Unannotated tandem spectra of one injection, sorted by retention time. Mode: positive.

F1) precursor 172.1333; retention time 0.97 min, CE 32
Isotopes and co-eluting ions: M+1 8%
80.9451 7
98.9559 3
116.9661 8
130.9817 7
131.9532 3
144.9970 4
158.0173 7
159.0134 24
159.9846 4
172.1331 100

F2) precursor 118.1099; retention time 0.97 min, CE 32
55.0545 8
72.0808 100
73.0843 2
100.1118 1

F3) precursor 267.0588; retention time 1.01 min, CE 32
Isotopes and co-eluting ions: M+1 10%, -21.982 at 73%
267.0587 100
267.1909 1

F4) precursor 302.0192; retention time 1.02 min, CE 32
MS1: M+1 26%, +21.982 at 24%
70.0654 22
72.9372 23
112.0997 100
114.9356 23
155.9987 17
174.0093 58
243.0067 20
268.0195 16
284.0512 60
286.0257 27

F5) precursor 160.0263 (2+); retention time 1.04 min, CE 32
84.9600 100
98.9741 74
101.0597 61
102.9482 56
131.9801 71
132.9549 37
145.9963 83
151.0213 58
155.0453 90
177.9556 40

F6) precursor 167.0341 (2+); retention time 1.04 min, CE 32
84.9598 100
104.9485 27
105.9351 41
106.9642 34
106.9911 14
111.0236 17
121.0077 18
139.0184 23
149.9615 32
160.0269 17

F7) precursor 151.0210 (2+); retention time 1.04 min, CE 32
56.9426 21
72.9372 40
74.9529 41
86.9529 24
88.9685 81
90.9478 24
100.9322 19
104.9635 100
118.9427 38
132.9584 32

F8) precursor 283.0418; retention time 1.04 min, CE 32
122.0281 8
153.9996 7
162.0222 74
164.0383 16
250.9736 15
265.0225 7
267.0027 34
268.9235 23
268.9826 100
283.0402 54

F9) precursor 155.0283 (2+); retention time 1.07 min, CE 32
55.0182 29
83.0072 100
92.0125 50
100.9913 36
110.0126 45
119.0179 55
128.9860 41
146.9966 50
165.0071 72
201.0071 46

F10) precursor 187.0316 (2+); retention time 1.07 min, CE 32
114.9682 89
116.9656 17
130.9819 17
132.9789 100
133.0080 48
140.9875 45
158.9944 46
160.0271 21
169.0080 95
172.9934 61

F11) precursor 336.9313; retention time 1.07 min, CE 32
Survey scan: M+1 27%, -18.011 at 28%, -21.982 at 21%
116.9651 26
135.0030 36
195.0242 23
202.8741 32
218.8688 64
220.8825 27
267.0474 31
308.9578 27
311.0331 36
336.9336 100

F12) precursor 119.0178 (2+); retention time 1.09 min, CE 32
56.9425 41
72.9368 36
74.9528 35
83.0071 78
92.0124 30
100.9911 28
101.1161 40
110.9754 100
128.9861 71
146.9962 33

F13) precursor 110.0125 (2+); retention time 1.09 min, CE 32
55.0185 41
56.9651 100
68.0498 21
82.0652 45
83.0075 27
83.0608 30
100.9911 53
128.9860 97
146.9962 27
207.4105 22

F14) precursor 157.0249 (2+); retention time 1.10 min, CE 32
85.0038 14
94.0087 10
112.9711 8
116.9663 12
121.0147 9
130.9820 100
132.9789 7
150.9894 7
169.0002 11
204.9989 6

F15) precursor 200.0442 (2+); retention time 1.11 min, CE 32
110.0127 50
119.0180 100
128.0233 16
128.9862 15
132.0257 14
144.9971 23
145.9987 59
155.0285 15
172.0146 16
182.0763 20

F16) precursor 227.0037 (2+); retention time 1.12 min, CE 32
131.9802 6
154.9390 6
154.9819 16
163.9882 6
167.9905 12
176.9962 6
192.9802 9
210.9900 18
228.9991 100
247.0126 7

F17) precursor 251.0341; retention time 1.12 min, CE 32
100.9911 61
128.9857 37
146.9966 55
161.0127 29
165.0072 63
173.0123 28
191.0229 100
205.0315 39
219.0173 30
237.0278 45

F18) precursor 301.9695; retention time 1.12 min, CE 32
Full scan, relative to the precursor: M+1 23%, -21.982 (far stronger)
112.0995 100
143.0312 35
161.9665 26
182.0800 27
199.9396 43
221.9899 31
284.0479 90
286.0268 59

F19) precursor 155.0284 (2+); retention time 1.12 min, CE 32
55.0182 27
74.0020 29
83.0072 100
100.9914 47
110.0127 54
110.9750 45
119.0182 47
128.9859 84
146.9967 56
201.0080 67

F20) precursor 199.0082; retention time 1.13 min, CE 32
74.0963 5
126.9869 7
130.9820 13
134.9298 9
144.9976 100
152.9382 9
157.0721 16
170.9630 5
171.0132 27
181.0721 44

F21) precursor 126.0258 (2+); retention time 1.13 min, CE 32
70.0651 7
80.0498 39
82.0652 8
84.0444 26
84.0807 8
98.0597 15
108.0445 100
109.0279 22
113.0190 17
130.9821 13

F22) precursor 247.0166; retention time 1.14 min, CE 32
70.0658 5
72.9371 5
115.0863 4
116.0705 11
135.0030 100
175.1189 24
187.1085 7
188.0920 26
200.9838 5
228.9989 10

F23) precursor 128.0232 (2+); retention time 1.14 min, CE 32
55.0547 4
57.0451 20
82.0652 100
84.0811 5
84.9600 8
86.0602 11
96.9378 4
100.0758 23
110.0596 6
132.9586 4

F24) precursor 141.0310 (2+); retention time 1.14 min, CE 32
75.0997 25
80.9452 30
96.0798 14
96.9633 17
112.9714 20
113.0214 29
116.9661 67
123.0570 13
123.1166 21
130.9820 100

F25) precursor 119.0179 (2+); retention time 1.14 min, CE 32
56.9425 100
72.9372 64
73.0845 15
74.9528 74
88.9322 23
89.9399 8
90.9479 82
100.9323 18
101.1159 25
136.9531 20

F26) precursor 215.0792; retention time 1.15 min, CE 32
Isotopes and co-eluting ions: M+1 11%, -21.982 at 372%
51.0495 4
94.1200 5
143.0022 8
158.9770 13
169.0182 8
184.9131 10
196.9213 16
215.0816 100

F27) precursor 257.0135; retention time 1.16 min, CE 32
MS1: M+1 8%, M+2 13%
88.9530 17
156.9981 20
162.8992 16
184.9930 15
224.9930 29
229.0225 17
240.9520 18
243.0052 100
246.9952 26
247.0386 12

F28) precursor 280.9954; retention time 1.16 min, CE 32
73.0469 16
91.0573 6
169.0347 16
174.9689 7
248.9814 8
262.9932 24
263.1322 13
265.0192 26
266.9983 39
280.9983 100

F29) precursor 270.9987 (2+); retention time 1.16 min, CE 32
84.9598 31
181.9882 2
206.9825 14
214.9717 2
224.9934 45
243.0042 100
252.9880 50
261.0174 28
270.9988 89
289.0104 7

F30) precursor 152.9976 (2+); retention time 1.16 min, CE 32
69.0701 22
84.9599 67
91.9404 23
95.0857 37
97.0649 100
104.9485 51
106.9639 53
107.0857 36
109.1014 48
135.1169 60

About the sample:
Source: Homo sapiens
Mass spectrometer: Thermo Q Exactive HF-X Orbitrap
This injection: run type: standard; material: NIST SRM 1950 blood plasma; chromatography: Reversed phase; Acquity UPLC HSS T3 C18 (100 x 2.1mm, 1.8um)
Title: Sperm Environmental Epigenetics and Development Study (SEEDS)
